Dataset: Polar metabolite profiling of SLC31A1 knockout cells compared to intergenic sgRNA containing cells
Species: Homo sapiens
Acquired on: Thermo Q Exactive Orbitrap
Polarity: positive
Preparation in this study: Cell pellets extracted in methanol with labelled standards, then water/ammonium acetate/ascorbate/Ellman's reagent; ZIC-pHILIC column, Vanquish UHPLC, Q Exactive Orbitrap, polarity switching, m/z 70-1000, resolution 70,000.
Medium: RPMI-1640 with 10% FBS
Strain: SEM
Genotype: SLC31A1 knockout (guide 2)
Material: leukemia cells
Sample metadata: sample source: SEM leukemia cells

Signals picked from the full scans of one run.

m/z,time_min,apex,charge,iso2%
76.088,7.18,3.4e5,-,-
136.039,7.18,1.8e5,-,-
118.082,7.18,1.7e5,-,-
229.118,7.18,1.5e5,-,-
220.133,7.18,1.3e5,-,-
178.035,7.18,1.3e5,-,-
212.103,7.20,3.1e5,-,-
98.071,7.20,1.7e5,-,-
101.071,7.20,1.5e5,-,-
151.050,7.20,1.2e5,-,-
278.123,7.22,1.1e6,1,-
217.082,7.22,1.0e6,1,-
277.136,7.22,2.9e5,-,-
234.097,7.22,2.3e5,-,-
207.098,7.22,1.4e5,-,-
223.100,7.22,1.3e5,-,-
277.102,7.22,1.2e5,-,-
133.072,7.22,1.1e5,-,-
85.028,7.22,1.1e5,-,-
187.071,7.24,7.6e5,-,-
260.113,7.24,5.4e5,-,-
103.039,7.24,2.6e5,-,-
166.097,7.24,2.1e5,-,-
358.196,7.24,1.2e5,-,-
205.104,7.24,1.1e5,-,-
156.102,7.26,7.0e5,-,-
299.118,7.26,4.2e5,-,-
127.050,7.26,4.1e5,-,-
440.942,7.26,3.7e5,-,-
137.035,7.26,3.7e5,-,-
147.047,7.26,1.1e5,-,-
227.066,7.26,1.1e5,-,-
215.102,7.28,7.5e5,1,-
155.045,7.28,7.5e5,-,-
244.094,7.28,1.4e5,-,-
175.071,7.28,1.3e5,-,-
233.113,7.28,1.3e5,-,-
100.039,7.28,1.1e5,-,-
126.066,7.28,1.0e5,-,-
212.179,7.28,1.0e5,-,-
214.144,7.30,3.2e5,-,-
130.159,7.32,5.4e5,-,-
170.045,7.32,5.3e5,-,-
122.079,7.32,4.1e5,-,-
155.010,7.32,3.8e5,-,-
168.029,7.32,2.7e5,-,-
109.040,7.32,1.4e5,-,-
230.140,7.34,1.8e5,-,-
71.068,7.36,8.4e5,-,-
354.202,7.36,4.1e5,1,-
122.048,7.36,3.5e5,-,-
176.092,7.38,8.7e5,-,-
778.513,7.38,2.5e5,1,-
498.280,7.38,2.1e5,-,-
506.347,7.38,1.9e5,-,-
160.034,7.38,1.7e5,-,-
327.158,7.39,6.9e5,-,-
116.078,7.39,6.8e5,-,-
231.134,7.39,3.4e5,-,-
324.092,7.39,2.3e5,-,-
260.196,7.39,1.0e5,-,-
192.131,7.39,1.0e5,-,-
121.087,7.41,6.4e5,-,-
163.111,7.41,4.5e5,-,-
74.072,7.41,2.6e5,-,-
219.019,7.41,1.5e5,-,-
71.072,7.41,1.2e5,-,-
251.000,7.41,1.1e5,-,-
203.139,7.43,3.0e5,-,-
179.082,7.43,2.7e5,-,-
153.051,7.43,1.7e5,-,-
378.996,7.43,1.6e5,-,-
534.379,7.43,1.5e5,-,-
310.176,7.43,1.5e5,-,-
171.117,7.43,1.2e5,-,-
98.060,7.43,1.1e5,-,-
241.154,7.45,9.7e5,1,-
116.058,7.45,3.6e5,-,-
158.092,7.45,3.4e5,-,-
122.049,7.45,2.2e5,-,-
166.050,7.45,2.0e5,-,-
116.052,7.45,1.9e5,-,-
289.055,7.45,1.9e5,-,-
237.148,7.45,1.6e5,-,-
395.994,7.45,1.2e5,-,-
234.149,7.45,1.1e5,-,-
116.038,7.47,1.2e6,-,-
116.105,7.47,1.0e6,-,-
136.062,7.47,2.3e5,-,-
243.965,7.47,2.2e5,-,-
99.055,7.47,1.8e5,-,-
224.128,7.47,1.6e5,-,-
333.172,7.47,1.5e5,-,-
288.119,7.47,1.3e5,-,-
122.090,7.49,3.6e5,-,-
381.136,7.49,2.1e5,-,-
195.122,7.49,1.1e5,-,-
383.115,7.49,1.0e5,-,-
329.047,7.51,1.9e5,-,-
89.079,7.51,1.8e5,-,-
786.161,7.51,1.8e5,1,-
195.038,7.51,1.7e5,-,-
116.086,7.51,1.6e5,-,-
456.916,7.51,1.2e5,-,-
290.086,7.51,9.7e4,-,-
189.123,7.53,6.1e5,-,-
168.077,7.53,1.4e5,-,-
113.035,7.55,1.1e6,1,-
196.072,7.55,3.2e5,-,-
228.098,7.55,1.6e5,-,-
155.045,7.57,9.2e5,-,-
95.024,7.57,4.9e5,-,-
237.109,7.59,2.8e5,-,-
202.082,7.59,2.2e5,-,-
186.087,7.59,1.5e5,-,-
301.053,7.59,1.4e5,-,-
193.095,7.59,1.4e5,-,-
172.108,7.59,1.3e5,-,-
151.050,7.61,3.0e5,-,-
230.077,7.61,2.2e5,-,-
233.065,7.61,2.0e5,-,-
213.160,7.61,1.3e5,-,-
223.108,7.61,1.2e5,-,-
91.054,7.61,1.2e5,-,-
114.072,7.61,1.1e5,-,-
211.071,7.61,1.0e5,-,-
168.102,7.61,9.8e4,-,-
125.071,7.63,6.0e5,-,-
233.135,7.63,3.0e5,-,-
533.982,7.63,1.9e5,-,-
236.072,7.63,1.6e5,-,-
430.239,7.63,1.5e5,-,-
137.060,7.63,1.5e5,-,-
215.175,7.63,1.3e5,-,-
280.038,7.63,1.3e5,-,-
140.082,7.63,1.2e5,-,-
303.082,7.63,1.2e5,-,-
126.103,7.63,1.2e5,-,-
343.233,7.63,1.1e5,-,-
122.081,7.64,8.9e5,-,-
144.096,7.64,8.9e5,-,-
142.096,7.64,8.3e5,-,-
173.081,7.64,7.7e5,-,-
137.079,7.64,6.1e5,-,-
124.085,7.64,5.3e5,-,-
129.092,7.64,4.7e5,-,-
256.093,7.64,4.5e5,-,-
194.113,7.64,2.7e5,-,-
126.073,7.64,2.0e5,-,-
98.078,7.64,1.9e5,-,-
172.152,7.64,1.7e5,-,-
212.015,7.64,1.6e5,-,-
121.065,7.64,1.4e5,-,-
420.212,7.64,1.2e5,-,-
215.111,7.64,1.1e5,-,-
245.065,7.64,1.0e5,-,-
155.107,7.66,3.7e5,-,-
150.998,7.66,2.9e5,-,-
160.097,7.66,2.9e5,-,-
229.155,7.66,2.8e5,-,-
155.071,7.66,2.2e5,-,-
142.086,7.66,2.2e5,-,-
127.089,7.66,1.7e5,-,-
251.047,7.66,1.1e5,-,-
124.076,7.66,1.1e5,-,-
207.099,7.66,1.0e5,-,-
209.003,7.66,1.0e5,-,-
230.186,7.68,9.5e5,1,-
129.064,7.68,6.3e5,-,-
170.081,7.68,4.0e5,-,-
188.092,7.68,3.6e5,-,-
212.179,7.68,1.9e5,-,-
178.050,7.68,1.6e5,-,-
139.119,7.68,1.2e5,-,-
146.081,7.70,4.4e5,-,-
465.156,7.70,3.4e5,-,-
344.133,7.70,2.4e5,-,-
254.971,7.70,1.3e5,-,-
200.103,7.70,1.2e5,-,-
228.086,7.70,1.2e5,-,-
761.584,7.70,9.8e4,-,-
141.066,7.72,6.8e5,-,-
190.084,7.72,4.2e5,-,-
455.129,7.72,1.6e5,-,-
172.073,7.72,1.3e5,-,-
664.455,7.72,1.3e5,-,-
274.055,7.74,4.3e5,-,-
193.061,7.74,3.6e5,-,-
124.063,7.74,3.5e5,-,-
347.096,7.74,1.9e5,-,-
103.039,7.74,1.0e5,-,-
267.064,7.76,2.5e5,-,-
256.045,7.76,1.8e5,-,-
393.113,7.76,1.5e5,-,-
400.174,7.76,1.5e5,-,-
234.116,7.76,1.4e5,-,-
296.037,7.78,4.8e5,-,-
291.082,7.78,1.9e5,-,-
249.054,7.78,1.4e5,-,-
265.031,7.78,1.4e5,-,-
